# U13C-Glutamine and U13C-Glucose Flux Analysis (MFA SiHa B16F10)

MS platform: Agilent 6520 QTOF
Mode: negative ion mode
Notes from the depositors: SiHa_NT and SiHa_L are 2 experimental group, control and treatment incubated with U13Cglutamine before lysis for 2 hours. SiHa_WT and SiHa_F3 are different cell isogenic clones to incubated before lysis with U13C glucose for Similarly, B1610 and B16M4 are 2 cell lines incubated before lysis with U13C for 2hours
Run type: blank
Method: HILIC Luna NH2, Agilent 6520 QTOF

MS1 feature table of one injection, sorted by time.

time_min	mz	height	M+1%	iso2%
6.83	121.030	1.0e3	-	-
6.84	329.097	8.4e2	-	-
6.86	270.881	7.9e2	-	-
6.88	465.160	1.5e3	-	-
6.88	115.076	1.1e3	-	-
6.88	254.959	1.1e3	-	-
6.89	215.035	7.8e2	-	-
6.89	202.052	7.5e2	-	-
6.93	227.199	1.0e3	-	-
6.93	209.069	9.8e2	-	-
6.93	234.921	9.7e2	-	-
6.93	176.930	8.7e2	-	-
6.93	327.028	7.6e2	-	-
6.94	263.007	1.3e3	-	-
6.96	93.037	9.4e2	-	-
7.01	393.288	7.8e2	-	-
7.01	138.017	7.5e2	-	-
7.01	466.159	7.4e2	-	-
7.03	291.104	9.2e2	-	-
7.04	334.141	9.2e2	-	-
7.06	138.940	7.9e2	-	-
7.09	332.270	1.3e3	-	-
7.09	245.101	8.7e2	-	-
7.09	202.055	8.1e2	-	-
7.09	233.924	8.0e2	-	-
7.09	329.094	7.7e2	-	-
7.09	358.877	7.4e2	-	-
7.11	466.164	7.7e2	-	-
7.11	225.078	7.4e2	-	-
7.13	253.019	1.3e3	-	-
7.13	334.145	1.2e3	-	-
7.14	967.998	1.2e3	-	-
7.16	599.233	1.2e3	-	-
7.16	225.148	8.9e2	-	-
7.16	691.984	8.2e2	-	-
7.18	327.026	8.1e2	-	-
7.18	310.901	7.6e2	-	-
7.19	442.134	1.2e3	-	-
7.19	242.316	7.9e2	-	-
7.21	174.058	1.3e3	-	-
7.21	352.854	8.5e2	-	-
7.23	254.956	8.8e2	-	-
7.24	278.152	1.5e3	-	-
7.24	264.156	1.2e3	-	-
7.28	264.159	1.0e3	-	-
7.28	334.141	9.6e2	-	-
7.28	407.161	9.0e2	-	-
7.28	254.906	8.8e2	-	-
7.28	245.099	8.8e2	-	-
7.29	205.159	8.2e2	-	-
7.31	253.022	1.1e3	-	-
7.33	1041.041	1.6e3	-	-
7.33	198.955	9.2e2	-	-
7.33	254.959	8.8e2	-	-
7.33	176.928	8.6e2	-	-
7.33	354.854	7.8e2	-	-
7.34	353.140	9.4e2	-	-
7.34	199.170	9.2e2	-	-
7.34	388.811	7.9e2	-	-
7.34	1030.012	7.6e2	-	-
7.36	288.909	8.5e2	-	-
7.36	270.878	8.1e2	-	-
7.36	192.904	7.4e2	-	-
7.38	210.924	1.6e3	-	-
7.38	334.145	9.1e2	-	-
7.39	274.052	1.0e3	-	-
7.41	261.057	1.1e3	-	-
7.41	727.992	8.2e2	-	-
7.43	274.056	9.5e2	-	-
7.43	121.032	9.0e2	-	-
7.43	635.211	7.5e2	-	-
7.44	292.890	1.6e3	-	-
7.44	285.047	1.5e3	30	-
7.46	210.927	1.6e3	-	-
7.46	235.178	1.5e3	-	-
7.46	175.162	7.9e2	-	-
7.48	466.178	8.5e2	-	-
7.49	212.076	1.1e3	-	-
7.49	286.102	1.0e3	-	-
7.49	418.079	8.2e2	-	-
7.49	329.094	7.6e2	-	-
7.51	388.814	8.5e2	-	-
7.53	156.948	1.7e3	-	-
7.54	227.203	1.3e3	-	-
7.54	116.072	9.0e2	-	-
7.54	192.901	8.5e2	-	-
7.54	220.064	7.9e2	-	-
7.56	487.080	1.2e3	40	-
7.58	254.890	1.5e3	-	-
7.58	332.864	8.8e2	-	-
7.58	691.976	8.7e2	-	-
7.58	330.860	8.4e2	-	-
7.58	138.021	7.6e2	-	-
7.58	358.879	7.4e2	-	-
7.59	485.082	1.1e3	52	-
7.61	78.920	1.2e3	-	-
7.61	252.882	9.5e2	-	-
7.63	292.986	9.9e2	-	-
7.64	80.917	1.2e3	-	-
7.64	291.103	8.7e2	-	-
